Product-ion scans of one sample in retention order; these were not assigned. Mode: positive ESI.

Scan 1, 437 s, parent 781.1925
#MZ	INTENSITY
781.192	100
184.056	4
313.116	3
355.067	2
779.531	2
372.094	2
357.061	2
371.097	2
361.017	1
281.039	1
373.087	1
779.418	1
302.047	1
778.588	1
303.077	1
575.503	1
777.586	1
239.080	1
559.503	1
429.088	1
776.862	1
207.978	1
431.082	1
359.024	1
299.057	1

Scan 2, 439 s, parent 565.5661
#MZ	INTENSITY
310.300	100
282.267	100
299.295	33
283.271	28
327.325	28
311.302	23
309.314	20
281.281	15
565.564	13
328.327	7
300.301	6
313.118	5
184.964	4

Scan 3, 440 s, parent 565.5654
#MZ	INTENSITY
282.267	100
310.300	91
299.294	25
283.270	22
327.326	21
311.303	20
309.315	18
281.283	17
565.564	12
328.330	7
300.298	5

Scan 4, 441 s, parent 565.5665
#MZ	INTENSITY
282.267	100
310.301	94
311.303	23
327.327	22
299.294	18
283.271	18
281.282	18
309.315	14
328.331	7
565.565	7
300.298	5

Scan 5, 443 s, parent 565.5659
#MZ	INTENSITY
282.267	100
310.300	96
311.305	23
299.294	22
283.270	18
327.327	18
309.317	17
281.283	16
565.562	8
300.299	4
328.333	4

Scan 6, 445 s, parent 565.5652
#MZ	INTENSITY
310.300	100
282.268	85
311.302	20
299.292	19
283.270	19
327.326	19
281.283	19
309.316	15
565.566	7
328.328	5
300.301	4

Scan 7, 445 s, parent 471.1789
#MZ	INTENSITY
471.179	100
281.089	65
195.045	40
299.099	39
385.141	31
367.129	25
469.379	15
213.057	13
184.871	13
172.093	9
116.029	9
282.090	8
86.069	7
184.963	6
176.049	6
181.068	6
161.994	6
251.136	6
267.110	5
368.126	5

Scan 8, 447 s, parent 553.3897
#MZ	INTENSITY
551.350	100
550.624	67
551.632	39
281.086	31
367.129	20
385.137	18
313.171	18
299.100	11
282.262	10
313.113	9
551.279	9
176.046	8
195.046	8
471.180	8
314.170	8
213.056	7
438.193	5
120.943	5
235.036	5
184.869	5
122.073	5
321.090	5
177.094	5
107.945	5
465.242	5
263.148	5

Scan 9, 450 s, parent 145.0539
#MZ	INTENSITY
128.026	100
145.053	31
62.898	11
129.024	9
121.942	9
130.014	5
131.938	5
77.009	4

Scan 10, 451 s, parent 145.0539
#MZ	INTENSITY
128.026	100
129.023	32
145.052	21
62.899	9
130.016	6
121.940	6
64.898	5
131.940	4
101.012	4
143.057	4

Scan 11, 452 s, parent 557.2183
#MZ	INTENSITY
557.217	100
281.090	36
367.126	36
299.099	34
385.141	32
471.179	31
195.048	28
453.173	25
313.113	16
282.090	14
386.143	13
284.805	13
213.054	13
202.029	12
237.091	12
554.304	10
300.105	10
184.959	10
105.043	9
162.883	9
407.122	8
322.085	8

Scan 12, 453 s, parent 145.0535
#MZ	INTENSITY
128.025	100
129.025	16
145.053	10
62.898	9
106.038	4
121.940	4

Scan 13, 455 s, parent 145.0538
#MZ	INTENSITY
128.025	100
129.025	38
145.054	36
62.898	13
101.014	8
119.027	6
121.943	6
131.941	5

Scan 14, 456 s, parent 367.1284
#MZ	INTENSITY
367.128	100
281.087	55
195.046	33
282.093	9
365.175	8

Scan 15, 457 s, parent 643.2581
#MZ	INTENSITY
643.256	100
281.088	28
367.129	23
640.409	20
471.182	15
368.132	14
195.046	14
385.141	13
453.183	11
213.056	10
539.204	9
313.120	9
355.127	8
299.097	8
176.048	8
639.408	7
557.220	7
282.096	7
472.189	7
641.407	7
209.062	5
162.032	5
454.178	5
460.450	5
310.306	5
184.961	5
455.167	5
146.894	4

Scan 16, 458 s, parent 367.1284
#MZ	INTENSITY
367.129	100
281.085	35
195.045	32
196.050	7
123.016	6
80.917	5
282.093	4
313.120	4

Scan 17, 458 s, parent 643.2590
#MZ	INTENSITY
643.258	100
367.130	42
281.087	31
385.140	19
453.173	17
313.115	17
640.407	15
539.213	15
355.129	15
471.180	13
454.168	13
641.412	11
299.103	10
557.210	8
282.086	8
213.059	8
195.045	7
184.962	7
368.135	7
641.580	6
300.104	6
133.062	5
473.193	5
641.534	5
472.177	4
204.041	4

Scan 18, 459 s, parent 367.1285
#MZ	INTENSITY
367.127	100
281.088	61
195.046	33
282.089	7
184.959	6
365.153	5
255.071	5
76.047	4
181.070	4
365.188	4

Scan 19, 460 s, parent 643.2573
#MZ	INTENSITY
643.258	100
355.129	18
453.169	18
367.128	17
281.088	17
640.415	15
313.117	13
539.207	12
471.175	11
195.045	11
385.139	10
557.219	9
639.406	9
472.179	6
299.099	6
454.163	5
282.091	5
184.960	5
641.420	5
289.129	4
211.081	4
386.141	4
242.920	4
176.042	3
314.130	3
213.059	3
540.211	3
251.114	3

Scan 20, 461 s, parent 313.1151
#MZ	INTENSITY
313.113	100
209.061	51
213.056	41
210.067	6
127.013	5
184.960	4
82.917	3
311.301	3

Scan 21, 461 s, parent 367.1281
#MZ	INTENSITY
367.126	100
281.087	46
195.043	36
282.090	13
80.919	6
250.098	5
76.048	4
197.053	4
123.018	4
309.127	4

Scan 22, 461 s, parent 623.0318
#MZ	INTENSITY
623.031	100
540.004	94
477.984	32
558.018	31
475.987	24
393.964	22
413.970	15
455.982	14
415.964	12
331.948	10
541.009	7
391.967	5
395.960	5
289.931	4
457.985	4
290.915	4
336.943	4
269.924	4
351.951	4
176.046	4
495.993	4
352.941	4
373.956	4

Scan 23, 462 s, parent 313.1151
#MZ	INTENSITY
313.115	100
209.062	91
213.056	42
210.066	11
184.964	8
86.068	5
311.175	5
105.039	4
176.045	4

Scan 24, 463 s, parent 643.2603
#MZ	INTENSITY
643.256	100
367.129	37
640.409	36
281.088	33
355.125	20
471.183	19
313.116	18
385.141	15
557.222	13
195.045	12
453.168	12
213.058	10
386.144	10
299.098	9
196.046	7
282.093	7
209.060	7
641.415	7
176.012	7
454.168	6
641.476	6
368.135	6
558.215	6
176.049	5
539.206	5
162.031	5

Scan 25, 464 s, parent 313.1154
#MZ	INTENSITY
313.114	100
209.061	68
213.057	38
311.170	7
214.063	4
210.065	4
184.959	4
269.085	3

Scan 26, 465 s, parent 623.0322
#MZ	INTENSITY
623.031	100
540.003	78
558.013	25
477.984	22
455.981	17
475.987	17
393.965	17
415.969	13
541.009	10
331.945	7
413.969	6
620.451	6
395.962	5
352.933	5
351.949	4
353.943	4
457.979	4
313.112	4
235.041	3

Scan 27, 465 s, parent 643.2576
#MZ	INTENSITY
643.258	100
281.087	38
471.177	29
640.411	29
367.127	25
299.098	20
355.126	19
539.205	16
313.116	15
195.043	12
385.141	11
453.164	9
472.185	9
454.176	9
557.217	8
639.415	7
437.188	7
176.044	6
210.057	6
363.086	6
213.056	6
368.134	5
641.433	5
641.594	5
341.198	5
133.996	5
121.034	4

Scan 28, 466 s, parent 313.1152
#MZ	INTENSITY
313.115	100
209.062	82
213.056	46
127.013	11
210.066	10

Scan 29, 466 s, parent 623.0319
#MZ	INTENSITY
623.030	100
540.004	80
477.989	26
558.015	25
475.987	17
393.961	13
413.968	11
415.969	11
455.984	10
331.941	6
541.007	5
351.950	5
313.114	5
125.970	5
289.933	4
269.922	4
290.921	4
391.971	4
619.441	4
620.442	3
494.001	3

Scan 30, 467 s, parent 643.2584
#MZ	INTENSITY
643.256	100
367.126	43
640.410	34
281.085	30
453.168	24
313.113	22
195.044	22
539.219	16
355.132	16
471.182	13
641.423	13
176.047	12
184.870	10
472.180	10
162.030	9
299.098	8
368.136	7
587.546	7
209.061	6
282.084	6
454.169	6
385.142	6
557.227	5
640.362	5
213.054	5
295.143	5
558.219	5
223.114	5

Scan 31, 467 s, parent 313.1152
#MZ	INTENSITY
313.115	100
209.061	75
213.056	59
184.962	7
311.170	5
176.044	4

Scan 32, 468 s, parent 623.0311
#MZ	INTENSITY
623.032	100
540.002	84
477.988	37
558.016	28
393.964	21
475.989	17
455.985	15
415.963	10
541.005	10
413.970	10
125.966	7
313.115	7
290.913	6
287.932	6
184.962	5
331.944	5
274.923	5
176.045	5
289.933	5
620.437	5
269.928	5
329.943	4
248.967	4

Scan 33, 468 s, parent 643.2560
#MZ	INTENSITY
643.258	100
640.411	39
313.115	31
355.129	31
195.045	20
367.133	19
471.188	17
385.135	16
299.096	16
453.174	15
641.414	13
281.088	12
557.222	11
184.963	11
641.575	10
639.408	10
539.199	9
437.181	9
368.138	8
162.029	7
176.046	6
314.117	5
454.174	5
472.177	5

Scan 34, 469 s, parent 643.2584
#MZ	INTENSITY
643.257	100
367.127	35
640.413	33
281.089	24
313.112	18
355.128	16
539.208	15
471.176	14
557.222	14
453.163	13
641.407	12
299.101	11
184.961	11
213.058	9
368.125	9
437.187	8
176.047	7
184.872	7
385.141	7
195.043	6
162.976	5
327.131	5
472.176	5
454.170	5
641.527	5
282.270	5
300.106	5
386.145	5

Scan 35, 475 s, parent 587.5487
#MZ	INTENSITY
587.549	100
313.114	8
184.961	6
176.045	5
277.056	4
179.053	4
585.258	3
123.021	3
184.875	3
585.521	3
459.325	3
585.479	3
204.047	3
299.102	3
360.952	3
348.885	2

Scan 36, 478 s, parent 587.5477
#MZ	INTENSITY
587.549	100
313.118	9
558.015	6
176.046	4
259.051	4
531.492	3
184.962	3
585.457	3
176.011	3
89.032	3
192.993	3

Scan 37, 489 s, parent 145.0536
#MZ	INTENSITY
128.025	100
121.941	24
145.053	19
129.025	19
62.897	14
131.937	12
130.023	5

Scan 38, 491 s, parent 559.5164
#MZ	INTENSITY
559.517	100
281.087	16
557.217	15
367.130	12
557.436	9
195.046	8
176.045	8
385.139	6
184.959	6
299.100	6
133.996	6
313.109	6
453.172	6
86.068	5
242.927	5
557.494	4
314.118	4
255.098	4
370.138	3
471.149	3
226.934	3
251.122	3
164.992	3
188.995	3
132.962	3
346.972	3

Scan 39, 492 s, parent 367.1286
#MZ	INTENSITY
367.129	100
281.086	62
195.044	42
184.959	12
282.090	11
184.873	7
176.010	6
182.942	4
76.046	4
191.011	4

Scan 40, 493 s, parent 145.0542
#MZ	INTENSITY
128.026	100
145.053	26
121.941	23
62.900	17
129.025	14
64.895	12
123.940	11
131.940	6
101.010	5

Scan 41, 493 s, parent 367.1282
#MZ	INTENSITY
367.127	100
281.087	40
195.045	28
282.084	7
184.963	5
176.046	5
237.092	5
139.088	4
133.997	4
200.954	4
158.942	4
308.138	4
184.869	4

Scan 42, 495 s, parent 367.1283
#MZ	INTENSITY
367.127	100
281.086	37
195.045	18
162.029	11
176.044	6
365.253	4
365.214	4
184.964	4
76.045	4
123.017	4
196.047	3
86.067	3

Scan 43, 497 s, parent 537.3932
#MZ	INTENSITY
537.393	100
282.266	21
184.961	12
281.283	11
176.042	8
162.031	6
535.316	5
299.295	5
277.052	4
256.249	4
281.086	4
338.012	4
191.008	4
309.123	4
283.272	3
172.018	3
363.780	3
426.793	3
535.270	3
188.017	3
338.042	3
535.490	3
311.022	3
264.254	3

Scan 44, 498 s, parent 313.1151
#MZ	INTENSITY
313.115	100
209.061	67
213.056	35
184.960	9
311.176	7
176.045	7
214.060	5
210.069	5
269.292	4
90.951	3
163.054	3
192.994	3

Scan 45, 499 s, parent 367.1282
#MZ	INTENSITY
367.128	100
281.088	61
195.044	49
184.961	7
365.181	6
213.055	6
313.119	5
192.992	4
235.084	4

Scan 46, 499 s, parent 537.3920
#MZ	INTENSITY
537.391	100
282.268	7
313.116	5
184.958	5
176.048	4
299.294	4
133.996	3
191.013	2
184.870	2
132.965	2
162.030	2
179.009	2
283.260	2
281.280	2
318.774	2
343.220	2
369.199	2
281.112	2
181.063	2
210.030	2
161.998	2
172.013	1
309.087	1
177.049	1
337.124	1
303.074	1
346.963	1
177.092	1

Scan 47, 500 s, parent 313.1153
#MZ	INTENSITY
313.115	100
209.061	57
213.057	48
184.960	11
176.045	7
210.065	3
183.040	3
177.042	3
195.083	3

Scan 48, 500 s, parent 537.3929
#MZ	INTENSITY
537.392	100
282.268	7
283.265	3
184.959	3
176.044	2
426.794	2
313.113	2
133.996	2
408.786	2
535.320	2
193.063	2
242.924	2
90.944	1
195.045	1
325.805	1
453.780	1
311.283	1
369.199	1
341.197	1
363.161	1
309.124	1
318.781	1
122.072	1

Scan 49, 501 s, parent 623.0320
#MZ	INTENSITY
623.031	100
540.005	97
477.989	39
475.990	24
331.948	20
541.012	18
558.018	17
455.980	16
393.962	14
413.975	14
415.967	10
373.959	9
457.979	8
395.963	8
176.047	8
620.426	8
621.438	8
162.029	7
289.933	7
620.371	7
184.959	7
309.942	7
333.939	6
478.983	6
310.994	6
290.915	6
311.939	6
476.990	6

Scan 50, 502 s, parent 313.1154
#MZ	INTENSITY
313.115	100
209.062	61
213.057	41
184.961	18
176.046	7
210.064	4
253.128	3
176.011	3

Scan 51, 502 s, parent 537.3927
#MZ	INTENSITY
537.390	100
282.268	32
313.112	8
535.340	7
176.046	7
299.294	7
318.781	6
184.958	5
133.994	5
309.095	5
223.078	4
283.267	4
163.032	4
161.995	4
231.044	4
256.254	4
158.946	4
195.088	4
209.060	4
351.164	3
233.108	3
363.784	3
176.007	3
303.059	3
267.918	3
281.282	3

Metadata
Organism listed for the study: Several mushrooms species
Acquired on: impact HD
Material: mushroom fruiting body tissue
Extract: methanol
Setting: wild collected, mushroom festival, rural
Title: Mount Pisgah Mushrooms 2019 Samples
Tags: Mushrooms, Mount Pisgah
